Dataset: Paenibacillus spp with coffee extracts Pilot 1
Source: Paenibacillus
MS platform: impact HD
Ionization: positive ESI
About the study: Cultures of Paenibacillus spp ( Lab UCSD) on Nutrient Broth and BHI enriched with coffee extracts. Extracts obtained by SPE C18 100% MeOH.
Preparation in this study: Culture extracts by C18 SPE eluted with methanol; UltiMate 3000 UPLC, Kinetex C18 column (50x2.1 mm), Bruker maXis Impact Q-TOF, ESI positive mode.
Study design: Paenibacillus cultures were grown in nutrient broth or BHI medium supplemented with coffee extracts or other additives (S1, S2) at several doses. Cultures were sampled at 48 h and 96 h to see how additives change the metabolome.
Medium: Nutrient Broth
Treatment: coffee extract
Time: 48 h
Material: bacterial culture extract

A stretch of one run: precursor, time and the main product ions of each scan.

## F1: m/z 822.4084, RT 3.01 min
- intense: 263.125,326.161
- moderate: 166.065,169.113,197.110,327.164,332.150,397.202,560.270,588.302,589.305
- faint: 136.051,207.096,209.074,235.092,264.129,374.163,392.174,431.223,532.275,561.273,822.410

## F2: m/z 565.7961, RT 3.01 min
- intense: 183.129,211.127,229.138,326.197
- moderate: 70.032,86.065,116.044,120.054,129.077,136.051,155.059,215.122,217.117,243.119,244.150,245.113,251.088,322.166,337.214,340.177,365.211,457.244

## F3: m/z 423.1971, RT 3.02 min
- intense: 120.054
- moderate: 129.077,159.069,188.051
- faint: 70.031,84.049,86.065,110.043,121.058,130.040,132.055,136.051,143.094,146.037,156.054,170.039,177.081,183.129,189.055,191.097,205.079,226.103

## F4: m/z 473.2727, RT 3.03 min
- intense: 229.138
- moderate: 70.032,86.065,120.054,129.077,183.129,217.117
- faint: 84.049,104.025,110.043,136.051,143.095,155.059,169.112,197.110,201.105,211.126,218.120,229.102,230.141,245.113,263.126

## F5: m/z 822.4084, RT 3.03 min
- intense: 197.110,263.125,326.161
- moderate: 120.054,166.065,169.112,229.138,244.115,327.163,332.151,397.201,560.269,588.302
- faint: 129.077,136.051,183.129,211.126,235.092,392.173,532.275,589.306,822.413

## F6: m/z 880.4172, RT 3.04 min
- intense: 229.139,263.125,326.161
- moderate: 120.054,129.078,155.059,166.064,169.112,183.130,197.109,211.127,244.114,293.101,327.162,530.295,588.302,618.278,877.447,878.450
- faint: 70.032,86.065,427.249

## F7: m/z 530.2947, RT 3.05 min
- intense: 229.138
- moderate: 127.061,155.059,230.141
- faint: 70.032,120.054,128.064,156.062,183.129,217.116,245.114,274.142,284.127,302.138,376.215

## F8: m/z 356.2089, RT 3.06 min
- intense: 86.065,197.110
- moderate: 84.013,120.055,129.041,129.077,132.077,195.131
- faint: 69.036,70.031,84.050,87.070,110.043,112.060,130.041,136.053,155.059,156.053,169.113,170.038,183.130,198.112

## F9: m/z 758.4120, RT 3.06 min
- intense: 344.172
- moderate: 217.116,227.087,229.139,244.114,245.113,345.176,588.302
- faint: 70.032,86.065,120.054,129.077,155.059,183.130,197.110,199.089,211.126,229.102,268.152,360.184,589.305,758.413

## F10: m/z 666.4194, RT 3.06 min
- intense: 183.130,211.126,343.188,357.204
- moderate: 70.032,86.066,120.055,129.077,155.059,197.110,226.102,229.139,244.115,328.213,666.418
- faint: 136.051,212.130,246.129,324.218,326.197,344.188,358.206

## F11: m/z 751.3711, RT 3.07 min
- intense: 229.138
- moderate: 70.031,86.065,120.054,129.077,136.051,155.059,169.112,183.129,197.109,211.126,233.113,244.114,244.150,261.110,263.125,326.161,360.183,427.248,489.230,530.295,751.369

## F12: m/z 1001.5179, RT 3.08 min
- intense: 1001.516
- moderate: 229.138,337.214,365.211,530.295,594.324
- faint: 155.059,183.129,230.098,230.142,244.114,261.110,302.138,376.215,512.283,531.297,595.327,741.396,744.411,772.407,773.408,984.489

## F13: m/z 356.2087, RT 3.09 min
- intense: 86.065,110.043,120.054,129.077,195.130,197.110
- moderate: 70.031,84.013,84.050,129.041,132.077
- faint: 72.047,112.059,127.061,130.038,136.051,156.054,167.134,170.040,183.130,198.113,253.150

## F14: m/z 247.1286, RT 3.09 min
- intense: 120.054,174.107
- moderate: 103.025,113.007
- faint: 72.048,85.009,91.024,93.040,105.042,110.044,115.026,117.043,118.039,121.058,129.043,130.040,131.024,132.055,142.053,156.067,157.077,175.111

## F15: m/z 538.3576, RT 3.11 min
- intense: 211.127,229.138
- moderate: 70.032,183.129,215.122,230.142
- faint: 72.048,86.065,110.044,120.054,126.029,129.077,136.051,155.059,169.112,184.132,197.110,212.129,310.201,328.213,495.266,538.358

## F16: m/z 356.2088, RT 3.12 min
- intense: 86.065,197.110
- moderate: 84.013,110.043,120.054,129.077,132.077,195.130
- faint: 70.032,84.050,87.069,112.059,129.040,130.040,136.051,141.041,167.132,170.038,183.128,198.113,242.181,270.178

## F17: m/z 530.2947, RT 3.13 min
- intense: 155.059,229.138
- moderate: 70.032,120.054,127.061
- faint: 86.066,110.043,128.064,129.077,136.051,143.094,156.060,169.112,183.129,201.104,217.116,230.141,245.112,274.142,284.127,302.138,376.214

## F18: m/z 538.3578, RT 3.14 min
- intense: 183.129,211.126,229.138
- moderate: 70.032,86.065,120.054,129.077,136.051,169.112,197.110,215.122
- faint: 84.050,110.044,143.094,155.059,184.132,212.130,217.117,230.142,310.202,495.269,538.358

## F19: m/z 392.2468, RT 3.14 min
- intense: 120.054
- moderate: 86.065
- faint: 70.032,84.050,87.068,103.025,110.044,115.060,121.058,129.077,166.065,183.130,197.109,199.162,201.106,212.085,233.149,234.153,245.170,253.151,279.156,287.208

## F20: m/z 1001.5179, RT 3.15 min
- intense: 1001.516
- moderate: 244.114,337.213,365.210,427.248,594.324,772.405,998.539,999.552
- faint: 120.054,129.077,183.130,211.127,229.139,230.097,263.125,326.198,341.172,360.184,440.247,595.325,997.556

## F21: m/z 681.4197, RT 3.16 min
- intense: 183.129,211.126,358.189
- moderate: 120.054,261.131,359.192,681.419
- faint: 70.032,86.065,129.077,136.051,155.059,184.133,212.130,215.122,229.139,306.206,324.217,326.197,421.275,471.277,568.331

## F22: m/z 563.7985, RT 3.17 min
- intense: 86.065,120.054,183.129,217.117,244.151,337.214
- moderate: 70.032,110.044,129.077,136.051,155.059,159.069,201.105,211.127,218.119,229.138,244.114,245.113,247.094,252.119,365.211,372.148

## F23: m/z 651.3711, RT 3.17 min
- intense: 183.129,211.127,330.192,427.250
- moderate: 70.032,86.065,120.054,129.077,197.109,229.139,280.189,308.185,312.180,322.166,326.198,428.252
- faint: 136.051,155.059,212.129,233.136,244.115,263.125

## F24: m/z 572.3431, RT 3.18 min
- intense: 169.112,263.125,360.183,473.272
- moderate: 70.032,120.054,126.029,197.110,217.117,245.114,264.128,279.158,361.186,376.215,474.275
- faint: 86.065,183.129,195.094,211.127,229.138,342.172,377.217

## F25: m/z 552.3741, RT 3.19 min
- intense: 183.129,211.126,439.286
- moderate: 70.032,86.065,120.054,229.138,326.197,342.229,440.289
- faint: 98.031,126.029,129.077,136.051,155.059,184.132,195.094,212.129,230.097,245.171,308.185,343.232

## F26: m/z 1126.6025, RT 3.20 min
- intense: 1126.604
- moderate: 183.129,229.138,286.164,337.215,360.183,365.212,566.296,608.378
- faint: 211.126,244.116,244.150,263.125,326.196,330.207,341.175,344.173,427.251,538.301,609.378,641.333,1124.629

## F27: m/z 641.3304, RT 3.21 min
- intense: 183.129
- moderate: 70.032,120.054,211.127,245.113,286.164,330.208
- faint: 86.065,181.077,184.133,189.104,209.075,217.116,229.139,287.167,328.157,331.210,356.152,425.212,433.239,453.208,538.300

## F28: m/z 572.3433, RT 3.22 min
- intense: 263.125,360.183
- moderate: 70.031,120.054,169.112,197.110,217.116,264.128,361.187,376.215,473.272
- faint: 86.066,98.031,126.029,183.092,183.129,195.094,211.126,229.138,245.114,279.157,474.276

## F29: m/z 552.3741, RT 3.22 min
- intense: 183.129,211.126,439.286
- moderate: 70.032,86.066,120.055,229.138,326.197,342.229,440.289
- faint: 110.044,126.029,129.077,136.051,184.132,195.094,199.162,212.130,227.159,245.171,308.185,343.232

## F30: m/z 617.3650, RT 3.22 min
- intense: 129.077
- moderate: 120.054,136.051,183.130,339.193,486.267,540.004
- faint: 70.032,84.050,86.066,155.059,211.091,211.126,217.116,244.151,279.157,337.215,468.256,477.986,487.270,558.014,617.366

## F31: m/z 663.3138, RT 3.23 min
- intense: 183.129,663.312
- moderate: 120.054,155.059,211.127,360.186
- faint: 70.032,86.066,127.061,129.077,136.051,197.110,217.117,229.138,244.114,245.113,263.125,284.127,286.164,326.196,361.188,560.283

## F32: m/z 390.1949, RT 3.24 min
- intense: 120.054
- moderate: 86.065,231.096
- faint: 70.031,84.013,84.050,103.025,110.044,121.057,129.077,132.077,166.064,183.129,186.071,197.109,229.118,232.102,253.152

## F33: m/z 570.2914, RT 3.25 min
- intense: 263.125,360.183
- moderate: 70.032,120.054,229.138,264.128,361.186,473.271
- faint: 86.066,126.029,129.077,169.112,183.093,183.129,195.094,197.110,211.126,217.117,245.114,279.157,376.215,474.273

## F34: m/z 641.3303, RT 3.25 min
- intense: 120.054,183.129,211.126
- moderate: 70.032,86.066,129.077,136.051,155.059,169.112,197.110,217.116,229.139,245.114,263.125,286.163,360.184,473.271
- faint: 110.043,184.132,201.104,326.198,330.206

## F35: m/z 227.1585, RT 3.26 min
- intense: 86.065,154.137
- moderate: 98.067,114.064,182.134
- faint: 70.031,72.010,84.049,110.044,112.060,112.086,113.006,114.016,126.066,142.063,155.139,164.119,182.065,183.065,183.136,199.160,227.161

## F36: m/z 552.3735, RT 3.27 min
- intense: 229.138
- moderate: 183.129,211.126,230.142
- faint: 70.032,86.065,120.054,126.029,184.132,212.130,306.206,324.217,325.220,326.197,342.229,421.274,439.286,552.372

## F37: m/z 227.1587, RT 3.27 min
- intense: 86.065,114.064,154.136,182.132
- moderate: 72.011,98.067,227.157
- faint: 87.069,110.044,112.084,113.008,114.016,126.065,138.091,142.062,155.139,156.057,170.080,182.063,183.136,199.162,225.124

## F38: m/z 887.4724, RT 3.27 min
- intense: 480.278,887.471
- moderate: 337.214,365.210,481.282
- faint: 120.054,155.059,183.129,211.126,229.138,233.113,245.113,252.120,261.109,326.198,338.217,366.213,408.185,627.349,744.410,772.405,773.409

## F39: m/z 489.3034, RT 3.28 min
- intense: 120.054,183.129
- moderate: 70.032,86.065,211.126,217.117,227.159,233.149,245.113,261.145
- faint: 110.043,121.058,129.076,159.070,184.132,185.144,229.138,244.116,245.170,262.148,279.158,342.229

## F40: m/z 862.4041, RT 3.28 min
- intense: 263.126,326.161
- moderate: 169.112,197.110,211.126,229.138,264.128,326.193,372.147,443.223,471.219,552.374
- faint: 70.031,86.065,120.054,166.065,183.129,327.165,360.182,588.302,600.265,859.487

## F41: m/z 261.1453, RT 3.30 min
- intense: 120.054
- moderate: 188.124
- faint: 72.011,86.065,91.024,103.026,105.041,110.043,113.007,114.015,114.064,121.058,129.044,130.040,132.056,146.072,170.083,189.127,216.121

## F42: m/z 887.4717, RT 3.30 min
- intense: 365.210,480.277,887.471
- moderate: 183.129,211.127,229.138,337.214,383.220,552.373,627.350
- faint: 120.054,155.059,217.116,233.113,245.114,252.120,261.109,326.197,344.172,366.213,481.280,772.406

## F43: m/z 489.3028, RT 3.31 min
- intense: 86.065,120.054,183.129
- moderate: 70.031,110.044,116.044,129.076,159.070,185.146,211.126,217.117,227.160,229.138,245.113,261.146,263.126
- faint: 121.058,132.056,136.051,231.098,233.147,244.112

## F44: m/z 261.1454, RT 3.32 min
- intense: 120.054
- moderate: 103.025,188.124
- faint: 85.008,86.065,91.024,93.040,105.042,110.044,113.007,114.015,114.064,121.058,129.044,130.040,132.056,146.073,170.084,189.127,216.121,233.148

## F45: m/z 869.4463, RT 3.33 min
- intense: 344.173
- moderate: 217.117,227.086,229.138,345.176,588.302
- faint: 70.032,183.129,199.089,211.127,229.101,245.113,247.114,324.217,326.161,379.191,471.219,491.247,498.267,526.265,552.373,589.307

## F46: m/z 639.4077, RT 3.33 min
- intense: 229.138
- moderate: 183.129,211.126,298.164
- faint: 70.032,86.065,120.054,129.077,155.059,173.107,184.132,201.105,217.116,230.141,263.126,266.100,299.167,342.231,383.257,385.179,411.254,439.285

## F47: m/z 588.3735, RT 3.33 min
- intense: 183.129,211.126,217.116,245.113
- moderate: 86.065,120.054,231.154,246.116,324.218,358.204,471.292,588.375
- faint: 70.032,184.133,199.162,212.130,218.120,227.159,359.207,441.302,443.297,472.295

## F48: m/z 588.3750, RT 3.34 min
- intense: 183.129,211.127,217.117,245.114
- moderate: 86.066,120.054,231.154,246.117,324.218,358.204,471.292,588.375
- faint: 70.032,184.133,199.162,212.130,218.120,227.159,359.207,441.302,443.297,472.295

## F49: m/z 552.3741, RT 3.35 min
- intense: 211.127,229.139
- moderate: 183.129
- faint: 70.032,86.065,126.029,184.133,212.130,230.142,306.207,322.166,324.218,342.229,439.286,552.374

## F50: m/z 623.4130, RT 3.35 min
- intense: 229.139
- moderate: 183.129,211.126,282.169,540.005
- faint: 70.032,86.066,120.054,157.111,184.133,185.109,230.141,283.172,342.229,367.262,393.964,395.258,439.286,455.983,475.991,477.986,558.016

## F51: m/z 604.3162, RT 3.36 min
- intense: 229.138
- moderate: 120.054,183.129,268.152,376.161
- faint: 70.032,86.065,104.024,143.094,171.092,201.087,211.127,217.117,229.084,230.142,245.114,328.155,358.150,376.215,377.165,439.285,604.317

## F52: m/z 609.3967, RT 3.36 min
- intense: 229.138
- moderate: 183.129,230.142,268.152
- faint: 70.032,86.065,115.060,120.054,129.077,143.094,171.092,184.132,211.126,212.129,269.155,342.230,353.245,381.241,439.286

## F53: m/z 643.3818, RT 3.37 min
- intense: 155.059,183.129,211.127,342.229
- moderate: 127.061,229.138,245.171,284.127,343.232
- faint: 70.032,120.054,184.132,212.130,217.116,245.113,274.142,302.138,371.200,399.196,484.287,512.284,643.382

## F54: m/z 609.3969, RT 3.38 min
- intense: 229.138
- moderate: 183.129,230.141,268.152
- faint: 70.032,86.065,115.060,120.054,129.077,143.094,155.059,171.092,184.133,211.127,269.154,342.228,353.245,381.242,439.285,440.287

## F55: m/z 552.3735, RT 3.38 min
- intense: 211.127,229.138
- moderate: 70.032,86.065,183.129,230.141
- faint: 110.043,120.054,126.029,129.077,136.050,155.058,184.133,197.110,212.129,244.115,306.206,322.165,324.218,342.227,439.284,552.375

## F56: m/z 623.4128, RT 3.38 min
- intense: 229.138,540.004
- moderate: 183.129,211.126,282.168,477.986,558.015
- faint: 70.032,86.066,120.055,157.112,185.109,230.142,283.171,302.138,331.945,393.964,413.970,415.966,439.286,455.982,475.989

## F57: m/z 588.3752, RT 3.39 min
- intense: 183.129,211.127,217.117,245.113
- moderate: 70.032,86.066,120.054,231.154,246.117,263.125,324.218,358.204,471.291,588.374
- faint: 184.133,199.162,212.130,218.120,227.159,359.207,441.302,443.297

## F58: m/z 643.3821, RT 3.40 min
- intense: 155.059,183.129,211.127,342.229
- moderate: 120.054,127.061,229.138,245.171,284.127,302.138,343.232
- faint: 70.032,86.065,184.132,212.129,217.116,245.114,274.142,371.200,399.196,484.288,643.382

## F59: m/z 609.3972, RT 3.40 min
- intense: 229.139
- moderate: 70.032,86.065,120.054,183.129,211.127,268.151
- faint: 110.043,129.076,136.051,143.094,155.059,169.111,171.092,197.110,201.104,217.117,230.142,244.114,245.107,263.125,439.286

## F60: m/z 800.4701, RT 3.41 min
- intense: 229.138,362.174
- moderate: 183.129,211.127,249.084,360.183,439.287,459.230,544.324,572.317,573.321,800.470
- faint: 86.066,129.077,221.087,230.142,263.126,326.197,334.178,363.177,441.300,473.270

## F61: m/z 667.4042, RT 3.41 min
- intense: 229.138
- moderate: 70.032,86.065,120.054,129.077,183.130,201.105,211.127,229.102,326.161,360.183,439.285
- faint: 110.043,136.051,155.059,197.109,217.117,230.143,244.114,263.125,326.196,397.200

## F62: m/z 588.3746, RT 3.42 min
- intense: 183.129,211.127,245.114,263.125
- moderate: 70.032,86.065,120.054,217.117,264.128,324.217,358.204
- faint: 184.132,199.162,212.130,218.120,231.154,246.116,295.132,441.301,471.292,586.359,588.375

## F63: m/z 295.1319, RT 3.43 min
- intense: 120.054
- moderate: 130.040,222.111
- faint: 85.008,91.024,103.026,105.041,110.043,113.007,121.058,131.047,148.052,205.084,223.114,267.135
